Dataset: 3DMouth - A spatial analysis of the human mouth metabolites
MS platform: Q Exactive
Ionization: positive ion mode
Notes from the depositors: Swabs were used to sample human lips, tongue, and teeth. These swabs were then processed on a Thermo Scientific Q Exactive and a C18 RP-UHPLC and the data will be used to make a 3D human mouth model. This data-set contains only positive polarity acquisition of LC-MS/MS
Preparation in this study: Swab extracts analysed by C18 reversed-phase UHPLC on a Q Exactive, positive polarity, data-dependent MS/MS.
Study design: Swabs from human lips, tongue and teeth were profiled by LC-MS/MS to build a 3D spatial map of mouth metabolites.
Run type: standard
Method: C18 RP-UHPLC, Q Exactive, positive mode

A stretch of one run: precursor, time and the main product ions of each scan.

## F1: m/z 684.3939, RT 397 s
401.2144 10
569.4018 100
570.4048 51
571.4052 10

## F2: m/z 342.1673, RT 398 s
163.0753 5
253.0744 6
271.0897 5
297.0641 11
301.1407 100
302.1440 23

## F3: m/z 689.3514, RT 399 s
77.9957 2
97.9759 2
120.0972 2
211.9846 2
301.1452 8
413.2737 8
516.8599 2
597.5549 2
689.3500 100

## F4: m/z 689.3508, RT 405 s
75.5575 1
110.5316 2
347.6392 2
689.3508 100

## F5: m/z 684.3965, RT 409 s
401.2140 11
569.4017 100
570.4048 51
571.4020 8

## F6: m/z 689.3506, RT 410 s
209.8860 2
549.4958 3
615.0236 2
689.3504 100

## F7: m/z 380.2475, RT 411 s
80.9484 34
89.0610 5
195.1255 8
321.2096 33
322.2190 6
339.2207 100
340.2234 24
345.2383 16
357.2309 56
358.2353 13
375.2470 6

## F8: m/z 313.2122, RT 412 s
91.0547 78
92.0582 9
95.0866 4
149.0232 34
149.0616 5
150.0288 5
268.0967 33
269.1038 4
286.1070 18
308.9060 5
313.2128 100

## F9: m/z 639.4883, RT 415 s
321.2093 37
327.2358 11
339.2205 100
340.2231 21
357.2306 80
358.2411 16
375.2466 10
639.4903 30

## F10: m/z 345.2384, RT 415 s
90.9779 1
93.0710 1
95.0866 2
97.1033 1
98.0229 1
159.1188 2
174.1302 17
283.1586 8
299.2014 2
301.1748 5
345.2381 100

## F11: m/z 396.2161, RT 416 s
174.9915 5
189.0081 21
275.0817 4
285.1022 7
321.2122 5
333.1518 10
335.1672 37
336.1769 7
337.1817 97
338.1848 25
339.1885 5
339.2256 6
355.1922 100
356.1961 23
373.1915 5
379.3136 22
396.2218 6

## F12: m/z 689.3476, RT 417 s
133.0871 2
339.3073 2
434.4386 2
445.4930 2
453.0811 2
481.4837 2
689.3511 100

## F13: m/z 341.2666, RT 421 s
95.0864 2
105.0339 11
163.0754 16
240.2320 10
301.1408 59
302.1453 9
341.2704 100

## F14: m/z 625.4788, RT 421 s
171.0166 8
305.2528 9
321.2397 18
327.1936 5
327.2290 100
328.2323 24

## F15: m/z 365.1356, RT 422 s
80.9489 4
89.0606 4
109.1024 5
149.0247 7
175.1138 4
305.2493 6
325.2135 36
365.1363 100

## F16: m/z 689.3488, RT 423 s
146.9972 1
273.0856 1
293.2137 1
584.0399 2
689.3510 100

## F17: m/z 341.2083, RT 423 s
105.0350 18
163.0753 28
240.2322 17
301.1408 100
302.1444 21

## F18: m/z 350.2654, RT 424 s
81.0712 4
89.0608 6
287.2419 13
304.2606 100
305.1441 5
305.2147 6
305.2532 21
305.2753 12
306.2545 4
309.2086 14
311.2028 5
316.1068 5
350.2668 94

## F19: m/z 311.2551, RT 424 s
81.0710 2
83.0867 2
91.0547 43
95.0869 5
109.1027 4
148.0885 2
149.0233 21
311.2550 100

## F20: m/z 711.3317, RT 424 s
204.9142 3
258.8165 4
543.1614 3
597.4322 30
631.3760 31
632.3865 7
711.3321 100

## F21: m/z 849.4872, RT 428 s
81.0712 11
83.0866 4
85.1025 4
95.0861 16
299.2577 100
300.2613 25
523.4713 27
524.4852 13

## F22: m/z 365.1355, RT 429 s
123.1359 3
149.0248 5
162.0339 4
170.8334 4
303.2345 6
305.2520 6
325.2143 32
365.1362 100

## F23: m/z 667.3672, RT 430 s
171.0139 42
172.0154 9
359.0356 5
401.2226 14
569.4017 100
570.4038 46
571.4186 10

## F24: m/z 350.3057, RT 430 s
85.1027 5
87.9857 5
89.0611 44
95.0871 6
109.1026 6
137.1339 7
151.0982 34
152.1017 6
179.0357 7
196.0627 6
201.1678 7
269.2294 8
287.2416 29
304.2613 100
305.2542 37
329.2051 7

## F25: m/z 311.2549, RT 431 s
81.0711 11
83.0868 10
91.0547 100
95.0870 12
97.1023 6
109.1024 9
149.0233 48
189.1161 5
295.1730 6

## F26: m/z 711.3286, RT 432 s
216.2158 3
400.1232 3
597.4307 33
631.3769 34
632.3928 16
653.6778 4
711.3293 100

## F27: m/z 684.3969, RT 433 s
401.2133 8
569.4020 100
570.4054 52
571.4037 12

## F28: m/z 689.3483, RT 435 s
172.2198 1
222.0826 1
354.8503 1
377.2241 1
549.4952 3
689.3509 100

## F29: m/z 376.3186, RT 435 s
85.0658 3
89.0609 4
302.8376 2
337.2143 2
355.2209 11
376.3187 100

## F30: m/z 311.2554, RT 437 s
81.0709 5
83.0867 5
89.0608 3
91.0547 71
95.0870 10
97.1028 10
109.1029 10
111.1185 4
121.1025 3
123.1179 3
145.1019 3
149.0234 39
149.1343 3
189.1157 3
239.1525 3
293.2513 3
295.1752 3
311.2552 100

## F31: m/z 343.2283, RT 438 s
81.0710 1
83.0868 5
95.0869 3
97.1026 3
104.0557 2
105.0350 14
109.1026 3
111.1178 3
121.1027 2
123.1184 2
135.1182 2
147.1184 2
163.0758 13
173.1352 2
175.1500 1
240.2317 21
241.2381 3
245.2304 2
257.2305 8
262.2199 1
263.2409 3
297.2216 2
301.1423 12
302.1447 12
303.2350 8
343.2246 100

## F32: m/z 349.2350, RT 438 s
85.1024 10
89.0612 44
95.0862 8
97.1024 6
109.1028 14
121.1026 7
133.1032 8
149.1351 9
151.0965 87
162.7936 6
173.8167 7
181.9908 7
201.1653 8
269.2295 8
287.2360 51
303.2037 11
303.2358 49
304.2607 96
305.2529 29
349.2397 100

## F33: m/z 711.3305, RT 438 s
124.1454 2
543.1597 3
597.4321 24
598.4393 4
631.3789 32
632.3931 10
711.3309 100

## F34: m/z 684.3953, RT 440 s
401.2144 9
569.4018 100
570.4053 46
571.4056 12

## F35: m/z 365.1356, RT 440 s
95.0869 6
98.9685 3
140.8705 3
173.1324 3
173.1627 3
209.8102 4
210.2175 3
218.0464 4
230.1145 4
257.2310 4
265.0868 4
303.2357 13
325.2131 61
365.1360 100

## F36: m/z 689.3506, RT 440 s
97.8625 1
246.7233 1
529.3336 1
549.4966 1
574.4395 1
591.3906 2
689.3503 100

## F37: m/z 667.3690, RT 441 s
155.0208 11
171.0138 44
172.0151 6
391.3104 5
401.2217 13
569.4022 100
570.4062 54
571.4092 4
644.5995 5

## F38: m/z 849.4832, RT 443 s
81.0707 14
83.0869 9
85.1025 7
95.0870 16
109.1024 6
155.0116 4
299.2574 100
300.2609 22
523.4703 27
524.4866 11

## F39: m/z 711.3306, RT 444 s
181.1606 3
274.8949 3
310.0773 2
462.3754 3
537.7366 3
597.4360 20
598.4481 5
631.3762 32
632.3902 13
711.3314 100

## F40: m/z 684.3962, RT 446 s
401.2139 9
569.4019 100
570.4050 49
571.4052 11
